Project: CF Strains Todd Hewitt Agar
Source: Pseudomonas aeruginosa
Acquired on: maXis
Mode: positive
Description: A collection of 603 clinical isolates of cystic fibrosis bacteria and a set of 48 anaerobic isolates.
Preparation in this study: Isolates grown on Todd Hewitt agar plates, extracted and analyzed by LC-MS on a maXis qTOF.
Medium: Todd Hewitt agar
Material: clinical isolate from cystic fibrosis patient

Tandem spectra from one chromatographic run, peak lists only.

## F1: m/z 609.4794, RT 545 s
224.092 9
235.135 10
242.100 15
263.157 8
265.254 13
268.176 9
283.260 13
293.774 11
311.281 8
321.140 8
327.224 100
327.285 9
327.728 9
328.230 38
329.296 9
330.339 8
347.780 8
373.189 9
384.151 9
450.298 9
461.324 8
487.391 9
488.331 10
496.290 9
548.349 13
549.357 11
579.533 10
606.382 8

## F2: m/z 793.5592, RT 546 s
85.105 11
117.092 10
130.159 25
178.901 11
205.118 10
259.935 9
294.998 10
313.280 9
323.356 9
360.322 11
406.321 10
409.274 10
436.281 10
506.422 10
549.529 9
550.475 9
562.626 11
607.403 10
646.799 9
663.442 13
664.452 17
727.118 11
789.491 12
790.409 9
790.947 9
791.297 15
791.547 12
793.564 100

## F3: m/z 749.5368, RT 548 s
177.114 8
199.132 7
218.036 8
221.138 8
227.204 9
242.284 8
256.934 7
259.003 7
284.274 9
297.870 7
304.251 9
327.221 8
367.298 10
381.200 7
418.243 7
437.058 7
461.709 8
471.085 8
551.331 7
555.397 8
575.325 7
582.374 7
593.194 9
639.303 9
666.574 8
745.729 7
747.563 14
749.539 100

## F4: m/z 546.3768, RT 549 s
105.077 21
122.110 22
124.075 19
135.115 18
137.132 16
157.092 22
172.110 19
172.128 17
175.146 17
191.100 17
217.121 17
217.192 20
221.041 19
231.183 19
237.120 17
261.097 22
298.357 19
304.154 19
353.169 17
360.204 25
434.266 27
449.287 20
473.063 20
489.399 18
501.389 20
504.059 23
544.368 24
546.375 100

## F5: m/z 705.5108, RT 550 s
83.087 9
120.972 9
133.088 9
134.090 12
151.073 11
189.006 9
213.144 9
233.172 11
279.066 11
295.227 12
310.324 10
316.186 9
324.157 9
337.167 11
355.084 13
362.226 9
367.165 10
379.172 9
391.051 10
431.086 9
441.249 8
443.231 11
551.328 11
663.452 11
701.352 8
702.408 12
703.439 28
705.509 100

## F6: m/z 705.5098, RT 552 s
117.093 16
132.063 14
144.075 14
179.125 15
204.097 13
255.083 16
294.169 12
300.111 12
323.156 15
339.177 12
343.133 14
344.994 13
406.184 15
425.200 12
449.008 14
455.323 16
519.347 12
522.373 14
550.508 13
563.512 12
599.320 16
661.410 13
663.456 28
685.652 14
701.489 15
703.450 39
703.593 12
705.509 100

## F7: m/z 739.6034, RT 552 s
107.085 6
120.975 5
145.993 5
157.121 7
158.966 5
164.008 30
174.783 5
186.074 4
199.090 4
208.144 5
239.046 5
265.254 4
300.838 5
302.004 5
381.298 100
382.303 29
383.307 5
384.323 4
388.782 6
575.500 5
578.500 5
598.410 5
695.459 8
695.500 5
735.437 5
736.477 6
737.494 11
738.051 5

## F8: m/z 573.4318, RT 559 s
133.081 6
133.102 6
169.131 6
177.098 8
178.078 7
203.065 5
205.090 6
211.187 6
235.174 7
259.215 6
348.133 6
349.169 7
369.144 6
390.277 6
407.235 6
433.947 6
434.370 6
436.261 6
461.299 7
462.307 7
463.218 7
517.367 6
526.202 6
555.524 8
558.363 6
570.401 7
570.529 6
573.430 100

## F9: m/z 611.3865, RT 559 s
87.045 26
132.104 12
145.084 14
146.089 11
177.112 11
181.094 11
222.106 12
235.732 14
261.160 12
265.163 11
300.307 11
309.135 11
320.211 12
355.230 12
362.809 14
364.219 12
368.244 11
371.175 14
385.217 12
408.242 13
441.287 11
550.359 15
554.400 11
595.477 14
600.777 12
607.378 11
609.343 19
611.389 100

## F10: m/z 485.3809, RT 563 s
121.106 7
135.005 4
159.036 7
184.893 6
185.987 5
224.989 5
225.025 5
237.194 4
261.139 5
264.131 5
279.987 7
292.280 7
298.824 5
317.187 5
319.177 5
336.131 4
341.304 5
343.136 5
343.165 5
403.305 4
403.369 6
404.247 7
439.268 7
448.726 6
471.081 5
483.375 6
483.504 6
485.379 100

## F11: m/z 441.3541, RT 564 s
95.083 5
109.105 7
138.055 4
155.055 5
166.056 6
177.988 6
182.891 5
185.890 7
195.186 5
225.183 7
275.053 5
298.948 3
300.252 4
301.062 5
324.906 5
328.172 8
341.896 7
349.239 5
352.680 5
371.156 6
385.341 5
401.260 3
423.194 3
431.326 6
438.290 3
439.339 6
439.500 3
441.352 100

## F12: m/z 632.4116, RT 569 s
45.954 8
126.959 11
139.038 11
143.077 9
158.868 11
174.087 11
181.080 10
195.122 9
231.204 9
248.126 8
251.091 10
264.118 9
266.137 9
267.144 11
293.169 29
294.176 13
299.158 8
301.207 10
307.135 10
308.146 33
320.204 10
403.199 8
442.281 9
460.267 10
520.291 24
572.392 34
630.388 20
632.411 100

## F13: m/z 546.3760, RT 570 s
138.060 7
139.073 9
144.914 7
157.097 6
165.069 7
167.069 9
182.977 6
183.069 6
184.070 7
185.078 10
201.072 11
207.136 6
214.121 6
220.111 6
227.090 12
259.160 6
341.245 6
377.196 9
432.238 15
434.250 29
434.288 7
435.257 10
437.218 16
529.994 6
543.432 13
543.522 6
544.354 19
546.372 100

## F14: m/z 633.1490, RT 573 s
89.058 20
95.083 22
118.064 19
155.100 19
177.145 21
211.095 44
217.101 22
223.064 23
266.047 21
285.010 33
290.138 19
306.126 29
308.150 21
355.061 37
356.068 32
357.063 62
358.064 26
361.020 27
372.105 20
465.318 20
495.437 20
572.389 24
573.392 31
630.402 36
631.398 46
631.451 28
631.491 20
633.149 100

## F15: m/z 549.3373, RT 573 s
95.085 20
121.075 22
137.059 26
165.052 31
167.067 35
183.063 62
183.089 20
185.081 23
205.044 22
205.118 22
207.176 20
217.215 23
245.098 19
266.132 20
298.340 31
301.165 25
319.123 22
377.194 21
434.244 31
435.248 24
437.210 78
437.238 22
439.228 25
489.315 28
491.317 25
546.372 100
547.377 83
549.338 89

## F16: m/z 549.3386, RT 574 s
100.118 13
127.163 14
137.060 16
139.075 12
147.046 18
165.054 38
183.064 30
194.148 12
223.162 16
239.132 13
258.169 15
266.140 20
281.172 14
287.052 14
349.212 13
376.183 22
377.191 26
378.191 22
399.680 12
414.997 13
437.214 20
439.223 33
490.315 17
490.674 13
538.927 12
546.377 39
547.373 26
549.337 100

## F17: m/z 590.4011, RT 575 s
80.946 10
105.067 11
117.054 10
140.903 10
169.038 9
171.169 12
177.108 15
188.102 9
222.118 11
238.104 10
256.024 9
260.121 11
262.786 10
286.144 10
300.059 11
309.322 9
310.310 15
327.334 12
335.227 10
368.251 10
419.244 10
443.151 10
478.269 29
514.295 10
533.394 10
534.336 10
541.538 12
590.401 100

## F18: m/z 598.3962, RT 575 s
133.084 31
144.078 13
155.176 10
177.114 10
183.213 11
201.109 11
210.115 19
221.144 12
243.145 12
283.254 10
298.165 12
331.164 11
340.361 11
353.800 11
383.197 10
421.235 11
453.725 11
457.289 12
461.256 12
472.334 11
547.322 11
554.325 13
576.078 11
595.377 11
595.432 21
596.302 10
596.499 13
598.394 100

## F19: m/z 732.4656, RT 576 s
107.970 7
133.056 8
149.898 8
205.113 8
209.167 8
219.100 7
258.155 7
260.158 8
263.247 9
306.168 35
307.168 12
324.180 10
366.193 8
391.215 9
423.014 8
433.223 8
481.301 7
500.292 9
576.403 8
591.524 8
602.420 7
671.457 12
672.449 17
673.433 11
674.447 10
687.436 22
728.493 7
732.463 100

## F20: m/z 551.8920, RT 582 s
74.050 19
85.103 19
132.104 20
166.086 34
179.103 22
188.105 24
203.090 19
210.116 20
216.104 19
221.165 20
234.112 63
236.126 100
236.155 34
248.126 26
252.120 24
254.138 85
255.150 23
266.135 29
285.176 19
351.206 19
369.675 20
377.214 21
509.393 20
541.839 19
549.328 23
549.379 28
550.036 20
550.374 22

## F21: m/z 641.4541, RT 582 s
153.057 13
216.136 17
218.154 16
232.133 12
234.146 34
235.132 19
235.155 14
244.132 11
260.127 15
262.141 36
278.137 29
280.153 100
298.163 35
299.167 29
311.299 12
322.158 11
335.195 11
389.188 11
410.285 12
472.264 18
477.316 72
478.322 25
527.298 11
532.287 13
584.391 16
586.401 13
639.423 29
641.447 30

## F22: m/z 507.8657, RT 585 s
83.087 54
89.063 49
111.069 50
133.081 43
144.076 54
149.025 58
166.087 48
177.108 41
188.105 100
199.130 75
210.113 43
217.104 44
223.139 44
240.250 48
285.146 46
299.171 42
329.241 44
373.211 43
373.311 41
377.204 49
432.155 51
469.365 49
499.348 54
505.220 78
505.288 49
505.333 45
505.407 58
506.326 56

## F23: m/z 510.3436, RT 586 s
133.087 10
134.094 10
145.079 11
168.034 10
186.055 11
190.087 10
210.119 13
243.170 12
253.283 11
256.258 11
265.163 9
268.892 13
283.272 12
297.307 14
311.162 13
311.296 10
341.219 13
348.240 10
353.281 11
385.344 10
413.104 10
469.369 10
477.462 10
498.131 10
507.341 10
507.371 14
508.338 12
510.343 100

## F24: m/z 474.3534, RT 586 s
86.094 5
89.058 6
105.109 4
107.048 8
116.051 5
122.968 5
125.059 9
127.078 7
132.101 6
135.046 6
153.054 16
155.070 9
163.113 5
171.063 7
224.804 4
232.095 5
250.112 5
305.172 5
360.206 9
362.229 28
363.232 18
366.190 5
417.378 6
418.297 4
418.496 4
454.026 5
472.329 7
474.354 100

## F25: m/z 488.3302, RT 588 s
100.113 27
118.084 16
133.088 30
144.078 16
166.092 14
177.113 13
200.861 15
202.078 17
215.137 16
267.268 12
331.258 19
342.238 18
379.096 12
389.359 12
393.216 12
417.255 13
441.279 12
453.341 18
459.333 13
469.372 12
477.280 13
479.253 13
481.240 13
482.256 13
485.367 14
485.455 17
485.825 16
488.330 100

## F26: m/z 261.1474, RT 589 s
92.060 3
93.056 5
104.048 8
118.060 7
129.058 3
130.068 4
132.987 5
133.052 9
146.039 4
146.060 27
147.067 26
151.103 6
153.071 3
158.062 6
159.066 4
161.048 3
164.951 5
166.977 5
172.838 3
175.062 100
176.066 14
177.066 6
184.094 5
186.082 4
188.072 12
189.076 5
214.158 5
257.978 6

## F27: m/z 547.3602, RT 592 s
141.827 9
148.064 7
150.090 6
157.084 75
157.114 7
158.093 9
161.015 10
176.990 7
177.085 8
180.947 7
189.010 8
195.208 7
266.171 7
278.067 9
298.347 8
301.143 13
301.183 7
303.139 9
315.134 8
341.797 8
382.004 7
399.442 9
413.265 100
414.270 21
416.283 8
430.298 6
489.381 8
545.390 8

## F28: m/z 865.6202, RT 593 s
89.060 8
147.086 12
157.125 10
178.113 10
253.188 10
253.289 8
341.201 8
358.143 9
404.067 9
413.263 16
414.277 9
415.269 9
417.337 8
432.205 10
433.719 9
463.269 8
474.339 7
474.400 9
479.343 8
583.133 10
694.447 8
727.467 12
758.623 8
781.494 8
782.422 7
808.465 8
863.584 13
865.625 100

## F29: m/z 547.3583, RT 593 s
111.898 27
126.921 16
157.083 100
158.082 19
231.176 17
248.130 17
270.247 16
275.168 19
278.139 31
278.163 16
301.133 48
311.138 15
315.067 20
324.151 21
332.199 16
359.232 17
388.289 17
410.136 16
413.260 63
413.468 20
414.270 29
416.262 16
426.295 17
429.297 15
437.270 18
448.360 15
462.781 21
544.378 18

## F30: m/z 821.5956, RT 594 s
87.045 5
99.080 4
115.075 3
133.087 4
148.989 4
164.951 3
169.196 4
186.134 4
241.008 3
267.037 4
326.179 4
343.132 3
368.743 3
378.321 3
391.228 3
391.279 3
431.342 5
447.270 3
531.312 4
554.873 3
577.363 3
600.718 3
692.562 3
758.667 3
816.744 3
818.654 3
819.718 3
821.593 100

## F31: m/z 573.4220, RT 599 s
80.955 15
115.107 15
155.070 13
173.149 12
177.089 33
191.089 14
221.043 13
221.126 13
227.096 16
247.103 45
248.091 13
248.123 20
273.166 12
295.115 14
312.929 12
331.236 19
338.237 14
343.036 14
359.226 17
360.230 13
364.306 13
367.142 12
432.259 13
460.253 21
461.297 50
463.278 13
571.414 27
573.422 100

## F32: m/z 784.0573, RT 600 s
71.977 31
87.043 62
115.071 35
117.092 92
157.106 62
158.100 37
175.132 76
186.119 100
200.121 36
215.142 92
233.175 36
235.159 39
244.168 54
261.175 81
270.005 31
273.189 34
274.196 30
287.200 46
291.218 30
302.196 68
313.198 33
323.256 33
331.232 31
447.289 50
676.496 33
684.253 30
781.555 33
782.451 63

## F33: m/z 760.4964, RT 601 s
137.076 12
154.077 13
158.092 12
184.076 20
194.129 13
195.004 15
227.105 14
229.138 12
235.171 14
263.208 14
281.098 33
283.115 40
293.172 27
335.220 12
339.177 16
361.254 12
362.150 14
374.961 12
413.206 12
438.789 12
452.304 13
459.328 13
617.927 13
757.030 19
757.518 17
758.008 22
758.491 31
760.495 100

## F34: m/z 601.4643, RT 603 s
98.954 2
115.084 2
133.081 2
180.092 2
185.892 2
196.973 2
199.147 2
261.132 2
276.161 2
289.219 2
303.229 2
332.692 2
333.207 2
356.396 2
361.220 2
387.447 2
394.886 2
421.257 2
436.307 2
442.127 2
493.272 2
506.946 2
545.352 2
553.072 3
574.443 3
597.983 2
599.460 3
601.464 100

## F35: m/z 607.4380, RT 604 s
144.078 19
176.065 20
189.121 18
201.129 18
217.126 26
218.045 20
219.121 20
245.115 19
258.144 22
276.155 65
277.160 41
280.116 19
304.153 33
321.137 18
322.160 100
336.178 57
358.098 23
364.237 32
434.291 54
482.353 20
494.315 58
495.305 30
604.329 34
604.402 22
604.481 36
605.394 21
605.465 19
607.434 70

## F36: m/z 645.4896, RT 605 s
117.088 4
133.084 5
140.064 5
157.122 8
162.054 5
167.090 4
171.111 4
177.119 5
186.902 4
230.156 4
263.124 4
304.157 4
307.104 4
343.239 4
369.796 4
448.225 6
458.311 5
489.381 4
503.318 4
505.356 4
591.409 4
602.395 4
603.005 4
623.280 4
623.419 4
643.458 5
643.581 4
645.490 100

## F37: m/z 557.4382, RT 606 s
118.084 1
132.106 1
157.119 1
178.121 1
213.087 1
223.073 1
283.266 2
317.227 1
332.145 1
345.944 1
363.153 1
399.207 1
442.507 2
444.194 1
458.268 1
469.309 1
471.236 1
479.458 1
495.342 2
499.410 2
515.360 1
527.270 2
530.603 2
536.687 1
546.918 2
555.402 1
555.449 2
557.438 100

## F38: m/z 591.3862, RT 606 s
147.041 18
149.060 16
165.051 13
175.041 22
176.038 14
187.950 16
193.049 48
201.124 13
211.059 46
213.075 24
229.070 54
267.118 21
285.131 20
309.318 19
363.178 18
369.163 13
419.238 15
420.238 18
470.360 13
479.258 53
480.272 24
481.272 25
515.324 13
531.363 39
532.367 24
533.388 13
589.441 17
591.382 100

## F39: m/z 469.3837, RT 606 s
90.972 6
115.037 6
116.053 9
155.159 8
164.875 7
167.121 8
169.973 8
172.112 16
196.098 6
198.970 6
206.896 6
211.777 6
229.002 7
230.968 10
244.947 7
250.167 6
253.853 8
254.249 6
282.246 7
330.029 6
355.069 9
391.767 6
411.248 8
415.358 7
466.286 8
466.411 7
467.803 7
469.384 100

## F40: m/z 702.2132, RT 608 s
130.160 13
149.044 15
211.054 16
223.061 87
225.045 18
266.998 14
268.972 17
281.047 24
285.007 26
297.082 13
299.063 62
300.063 33
301.057 12
341.021 16
355.068 100
356.069 77
357.066 29
359.026 39
360.025 13
361.032 13
362.040 13
371.101 40
372.101 21
418.232 13
429.089 30
430.088 17
446.114 12
698.944 23

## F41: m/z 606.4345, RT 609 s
191.069 4
192.065 7
207.137 4
216.140 6
217.119 6
219.133 7
230.157 8
234.149 8
235.132 5
240.133 4
258.149 5
265.199 4
276.156 41
277.159 10
280.151 5
304.152 22
322.164 100
323.166 24
388.279 16
416.281 6
434.288 23
435.289 10
436.278 4
546.414 10
547.416 10
602.475 5
603.410 7
604.409 4

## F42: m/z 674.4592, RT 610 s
129.062 7
149.064 8
164.100 7
179.120 7
202.120 7
240.022 8
240.096 8
249.140 7
266.140 8
286.117 8
294.134 21
295.134 10
309.139 7
313.154 7
321.910 8
335.219 21
336.221 8
368.209 9
391.282 28
421.256 25
422.256 7
477.318 10
478.314 12
479.245 7
506.306 9
617.399 8
671.580 7
674.459 100

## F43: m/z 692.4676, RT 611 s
87.041 7
95.007 10
107.046 8
113.058 7
156.089 10
159.071 7
239.241 9
250.881 10
251.089 17
273.214 8
279.156 8
334.171 9
369.144 10
448.150 7
480.342 8
498.330 7
549.489 22
551.496 12
555.267 7
610.464 21
632.455 25
633.448 8
688.481 8
689.488 19
690.486 12
690.502 15
690.811 9
692.467 100

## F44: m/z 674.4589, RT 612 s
86.030 8
133.081 12
138.064 9
182.080 15
213.075 8
221.115 9
228.206 8
231.125 12
248.124 11
250.139 9
261.290 8
266.134 9
269.254 8
276.120 8
293.171 14
294.131 33
295.136 16
312.136 9
335.217 31
336.222 12
366.206 9
390.187 9
391.282 27
422.259 13
477.331 10
512.260 9
537.411 9
674.461 100

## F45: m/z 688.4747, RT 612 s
117.090 10
164.011 8
186.063 6
188.151 6
193.125 6
251.093 15
269.099 8
325.161 7
350.276 6
356.719 6
362.173 7
412.204 6
431.247 6
487.286 6
516.341 7
520.313 11
549.485 10
561.510 6
572.381 9
576.352 17
577.351 9
610.481 9
628.459 11
629.461 6
632.448 7
685.435 13
686.455 14
688.472 100

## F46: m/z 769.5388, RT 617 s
166.954 36
209.112 30
220.108 32
231.161 29
243.155 30
270.151 31
288.179 34
306.168 85
317.145 29
330.173 35
333.102 34
334.167 97
335.177 37
336.160 31
352.171 100
361.220 31
408.239 35
409.247 38
430.288 34
444.324 33
447.279 39
475.284 32
546.332 34
564.330 32
600.217 29
611.289 30
767.423 29
769.529 77

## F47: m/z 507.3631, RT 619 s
111.124 11
111.875 14
123.114 11
174.983 11
189.132 12
232.093 11
279.215 10
281.092 10
283.266 11
291.129 11
294.213 10
297.273 10
361.141 10
371.161 20
382.338 10
393.225 25
395.233 28
413.501 10
429.412 12
433.252 11
458.434 11
467.201 11
503.907 12
504.287 13
505.340 20
505.406 10
505.470 11
507.367 100

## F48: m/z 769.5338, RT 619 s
118.063 13
131.069 11
131.103 11
169.049 13
202.027 15
226.961 12
250.136 12
257.139 12
275.880 13
332.143 14
334.161 24
335.157 12
339.218 13
350.161 17
352.169 16
358.249 15
389.206 25
390.211 14
408.236 15
421.254 22
430.294 19
431.285 12
449.282 18
477.346 12
546.393 13
712.477 18
714.494 13
769.531 100

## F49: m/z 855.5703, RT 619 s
87.058 14
101.065 15
156.124 14
157.102 16
200.124 17
223.067 14
278.137 15
284.805 15
301.290 15
358.166 14
389.243 17
415.225 21
421.269 17
429.149 16
430.072 25
433.232 15
492.270 14
504.304 13
509.317 15
517.351 16
602.908 14
688.470 30
689.797 15
692.416 14
795.553 15
851.540 20
852.527 33
855.564 100

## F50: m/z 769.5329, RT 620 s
104.107 15
150.088 19
154.084 17
186.112 19
194.129 16
266.960 15
268.085 15
288.153 16
317.227 27
334.164 15
335.232 16
350.156 16
352.174 21
354.193 23
365.008 19
389.204 61
408.226 16
415.212 21
421.261 69
477.308 27
477.347 19
597.371 22
602.349 18
605.403 25
686.554 20
709.529 20
714.485 23
769.530 100

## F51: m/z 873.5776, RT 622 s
139.129 14
228.035 13
243.934 11
265.137 16
311.292 14
338.127 14
342.201 11
359.194 13
371.168 16
373.181 25
377.174 11
389.237 16
451.235 12
461.243 13
471.292 14
489.047 11
561.378 14
640.426 12
641.421 14
704.705 12
705.486 18
732.564 11
813.550 31
814.564 20
828.066 12
852.986 12
870.583 12
873.578 100
